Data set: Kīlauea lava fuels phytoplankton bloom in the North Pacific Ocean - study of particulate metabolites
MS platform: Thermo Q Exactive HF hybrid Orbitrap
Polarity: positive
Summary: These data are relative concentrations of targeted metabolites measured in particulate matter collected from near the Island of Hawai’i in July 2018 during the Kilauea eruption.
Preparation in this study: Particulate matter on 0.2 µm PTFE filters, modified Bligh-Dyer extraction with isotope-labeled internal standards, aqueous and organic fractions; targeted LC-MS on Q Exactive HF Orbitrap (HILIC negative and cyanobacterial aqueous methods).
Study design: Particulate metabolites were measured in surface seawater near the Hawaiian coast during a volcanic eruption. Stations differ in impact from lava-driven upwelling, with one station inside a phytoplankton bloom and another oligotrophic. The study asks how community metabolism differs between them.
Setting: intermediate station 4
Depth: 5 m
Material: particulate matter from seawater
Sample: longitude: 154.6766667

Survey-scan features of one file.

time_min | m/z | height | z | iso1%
0.80 | 280.838 | 1.2e6 | - | -
0.81 | 164.921 | 7.1e6 | - | -
0.81 | 201.123 | 5.3e6 | 1 | 10
0.81 | 161.063 | 1.4e6 | - | -
0.81 | 329.134 | 5.6e6 | 1 | 17
0.81 | 157.097 | 2.4e6 | 1 | 9
0.82 | 95.050 | 1.3e6 | - | -
0.84 | 170.118 | 3.3e6 | 1 | 9
0.84 | 142.939 | 1.9e6 | - | -
0.85 | 212.139 | 8.2e6 | 1 | 11
0.85 | 124.041 | 2.0e6 | - | -
0.87 | 246.097 | 8.6e6 | 1 | 10
0.87 | 112.051 | 2.5e6 | - | -
0.87 | 268.079 | 2.2e6 | 1 | 11
0.88 | 153.074 | 2.2e7 | 1 | 6
0.88 | 171.084 | 1.8e7 | 1 | 6
0.88 | 160.133 | 8.9e6 | 1 | 8
0.88 | 303.155 | 3.2e6 | 1 | 14
0.88 | 190.144 | 2.1e6 | 1 | 9
0.88 | 154.077 | 1.8e6 | - | -
0.88 | 172.088 | 1.6e6 | - | -
0.88 | 193.089 | 4.7e7 | 1 | 9
0.88 | 131.070 | 1.1e7 | 1 | 6
0.88 | 166.086 | 8.1e6 | 1 | 9
0.88 | 204.123 | 5.4e6 | 1 | 9
0.88 | 133.099 | 4.3e6 | 1 | 6
0.88 | 307.083 | 1.8e6 | 2 | 21
0.89 | 347.145 | 1.4e7 | 1 | 15
0.89 | 124.040 | 4.2e6 | 1 | 6
0.89 | 95.050 | 2.5e6 | - | -
0.89 | 158.118 | 2.2e6 | - | -
0.89 | 189.076 | 1.8e6 | - | -
0.89 | 259.129 | 1.9e7 | 1 | 12
0.89 | 132.102 | 8.3e6 | 1 | 7
0.89 | 271.129 | 6.7e6 | 1 | 12
0.89 | 139.050 | 1.4e6 | - | -
0.89 | 182.067 | 1.2e6 | - | -
0.89 | 204.079 | 1.1e6 | - | -
0.89 | 202.107 | 1.1e6 | - | -
0.90 | 329.134 | 2.3e7 | 1 | 16
0.90 | 245.099 | 8.6e6 | 2 | 21
0.90 | 351.116 | 1.5e6 | 1 | 14
0.90 | 194.129 | 1.3e6 | - | -
0.90 | 317.134 | 9.8e5 | 1 | 18
0.90 | 136.062 | 1.8e7 | 1 | 5
0.90 | 214.065 | 3.6e6 | 1 | 8
0.90 | 167.023 | 1.9e6 | - | -
0.90 | 288.192 | 1.9e6 | 1 | 11
0.90 | 189.005 | 1.6e6 | - | -
0.90 | 204.066 | 1.2e6 | 1 | 11
0.90 | 221.084 | 1.1e6 | - | -
0.90 | 227.081 | 1.1e6 | 1 | 14
0.90 | 186.055 | 1.0e6 | - | -
0.91 | 202.032 | 1.1e6 | - | -
0.92 | 152.057 | 7.7e7 | 1 | 6
0.92 | 173.078 | 1.5e7 | 1 | 6
0.92 | 174.039 | 1.1e7 | 1 | 6
0.92 | 169.036 | 7.6e6 | 1 | 5
0.92 | 151.096 | 1.6e6 | - | -
0.92 | 153.054 | 1.3e6 | - | -
0.92 | 196.021 | 1.1e6 | - | -
0.92 | 325.088 | 1.0e6 | - | -
0.92 | 285.144 | 3.9e7 | 1 | 14
0.94 | 123.055 | 3.6e6 | 1 | 6
0.95 | 416.178 | 1.3e6 | 1 | 16
0.96 | 317.135 | 9.5e5 | 1 | 13
0.97 | 180.102 | 1.1e7 | 1 | 11
0.98 | 182.081 | 6.1e6 | 1 | 10
0.98 | 180.052 | 2.3e6 | 1 | 6
0.98 | 95.050 | 2.3e6 | - | -
0.98 | 136.076 | 1.8e6 | 1 | 8
0.98 | 165.055 | 1.3e6 | 1 | 7
0.99 | 357.166 | 1.1e7 | 1 | 18
1.01 | 124.041 | 1.4e6 | 1 | 7
1.01 | 121.040 | 1.6e6 | 1 | 6
1.02 | 260.113 | 2.9e7 | 1 | 12
1.02 | 282.095 | 1.5e6 | 1 | 12
1.02 | 139.050 | 1.0e6 | - | -
1.04 | 268.104 | 7.7e6 | 1 | 11
1.04 | 136.062 | 1.7e6 | 1 | 5
1.06 | 217.105 | 1.2e7 | 1 | 8
1.06 | 195.123 | 2.4e6 | 1 | 8
1.06 | 95.050 | 2.0e6 | - | -
1.07 | 137.046 | 1.5e7 | 1 | 5
1.07 | 168.052 | 7.8e6 | 1 | 5
1.08 | 157.084 | 9.8e5 | 1 | 7
1.09 | 124.041 | 1.1e6 | - | -
1.10 | 284.099 | 9.7e5 | 1 | 9
1.10 | 164.057 | 3.9e6 | 1 | 6
1.11 | 128.131 | 1.4e6 | 1 | 8
1.12 | 174.137 | 2.8e6 | 1 | 9
1.13 | 166.086 | 8.4e6 | 1 | 10
1.13 | 120.081 | 7.0e6 | 1 | 8
1.14 | 124.041 | 1.0e6 | - | -
1.15 | 285.144 | 1.7e7 | 1 | 14
1.19 | 182.067 | 1.0e6 | 1 | 6
1.20 | 95.050 | 2.0e6 | - | -
1.20 | 137.046 | 1.6e6 | 1 | 6
1.20 | 157.084 | 5.7e6 | 1 | 6
1.20 | 135.102 | 2.1e6 | 1 | 5
1.26 | 194.118 | 2.0e6 | 1 | 11
1.28 | 261.131 | 3.3e6 | 1 | 10
1.28 | 239.149 | 3.0e6 | 1 | 10
1.28 | 256.176 | 9.8e5 | 1 | 11
1.28 | 95.050 | 2.1e6 | - | -
1.30 | 100.076 | 1.6e6 | 1 | 6
1.30 | 152.057 | 1.0e6 | 1 | 5
1.31 | 172.956 | 9.4e5 | 1 | 5
1.41 | 95.050 | 2.0e6 | - | -
1.49 | 95.050 | 2.0e6 | - | -
1.53 | 196.083 | 1.4e6 | 1 | 7
1.58 | 95.050 | 2.0e6 | - | -
1.60 | 300.202 | 2.5e6 | 1 | 13
1.60 | 283.175 | 1.5e6 | 1 | 12
1.60 | 305.157 | 1.4e6 | 1 | 11
1.60 | 114.092 | 1.2e6 | 1 | 7
1.61 | 194.067 | 1.5e6 | 1 | 7
1.77 | 114.074 | 1.0e6 | 1 | 5
1.81 | 158.961 | 1.7e6 | - | -
1.81 | 120.024 | 1.0e6 | - | -
1.88 | 120.024 | 1.0e6 | - | -
1.92 | 191.089 | 1.1e6 | 1 | 7
1.92 | 208.116 | 1.0e6 | 1 | 8
1.93 | 188.071 | 2.1e6 | 1 | 12
1.93 | 205.097 | 2.1e6 | 1 | 11
2.01 | 120.024 | 9.8e5 | - | -
2.06 | 149.023 | 1.4e6 | 1 | 9
2.07 | 344.228 | 2.9e6 | 1 | 14
2.16 | 95.050 | 4.4e6 | 1 | 6
2.16 | 118.065 | 3.9e6 | - | -
2.17 | 214.089 | 5.8e7 | 1 | 11
2.17 | 158.027 | 2.9e6 | 1 | 6
2.17 | 141.000 | 1.9e6 | 1 | 6
2.17 | 120.024 | 1.0e6 | - | -
2.31 | 120.024 | 1.0e6 | - | -
2.35 | 148.106 | 5.9e7 | 1 | 1
2.35 | 165.132 | 1.0e7 | 1 | 4
2.35 | 149.109 | 6.4e6 | 1 | 1
2.35 | 166.136 | 1.1e6 | 1 | 5
2.36 | 113.964 | 2.8e6 | - | -
2.36 | 147.100 | 4.7e6 | - | -
2.36 | 120.024 | 1.1e6 | - | -
2.38 | 120.024 | 1.1e6 | 1 | 3
2.42 | 120.024 | 1.0e6 | - | -
2.47 | 120.024 | 1.0e6 | - | -
2.50 | 120.024 | 1.0e6 | - | -
2.53 | 120.024 | 1.1e6 | - | -
2.58 | 178.134 | 5.1e6 | 1 | 11
2.58 | 120.024 | 1.1e6 | - | -
2.62 | 120.024 | 1.0e6 | - | -
2.73 | 120.024 | 1.0e6 | - | -
2.73 | 131.974 | 9.6e5 | - | -
2.75 | 388.254 | 1.8e6 | 1 | 19
2.77 | 120.024 | 1.1e6 | - | -
2.79 | 98.512 | 1.3e6 | - | -
2.87 | 120.024 | 1.1e6 | - | -
2.95 | 120.024 | 1.1e6 | - | -
3.24 | 120.024 | 1.0e6 | - | -
3.27 | 120.024 | 9.8e5 | - | -
3.51 | 182.985 | 1.6e6 | - | -
3.62 | 432.281 | 1.4e6 | 1 | 20
3.67 | 199.988 | 1.1e6 | - | -
3.92 | 170.118 | 1.7e6 | 1 | 9
3.92 | 188.128 | 1.2e6 | 1 | 9
3.94 | 199.988 | 1.1e6 | - | -
4.02 | 199.988 | 1.1e6 | - | -
4.14 | 476.307 | 1.1e6 | 1 | 23
4.14 | 199.988 | 1.1e6 | 1 | 6
4.25 | 383.153 | 3.7e6 | 1 | 14
4.28 | 199.988 | 1.2e6 | - | -
4.41 | 199.988 | 1.1e6 | - | -
4.51 | 199.988 | 1.1e6 | - | -
4.53 | 95.050 | 9.6e5 | - | -
4.55 | 249.154 | 1.6e6 | 1 | 13
4.58 | 199.988 | 1.1e6 | - | -
4.60 | 199.988 | 1.1e6 | - | -
4.64 | 199.988 | 1.1e6 | - | -
4.78 | 199.988 | 1.1e6 | - | -
4.81 | 199.988 | 1.1e6 | - | -
4.95 | 181.102 | 7.3e6 | 1 | 15
4.95 | 135.097 | 1.2e6 | 1 | 13
4.95 | 171.568 | 9.7e5 | 2 | 13
4.96 | 134.090 | 1.8e6 | 1 | 9
4.96 | 133.084 | 9.4e5 | 1 | 10
5.02 | 199.988 | 1.2e6 | - | -
5.49 | 143.040 | 2.2e6 | - | -
5.93 | 154.990 | 5.4e6 | - | -
5.96 | 442.259 | 1.8e6 | 1 | 30
5.98 | 453.344 | 1.4e6 | 1 | 25
6.06 | 264.117 | 3.1e6 | 1 | 13
6.13 | 199.988 | 1.0e6 | - | -
6.49 | 199.988 | 1.0e6 | - | -
6.58 | 200.147 | 1.4e6 | - | -
6.64 | 265.123 | 1.0e6 | 1 | 15
6.99 | 199.988 | 9.7e5 | - | -
6.99 | 167.013 | 8.7e6 | - | -
7.21 | 97.992 | 3.9e6 | - | -
7.25 | 164.067 | 1.2e6 | - | -
7.30 | 94.046 | 1.7e6 | - | -
7.51 | 246.243 | 2.3e6 | - | -
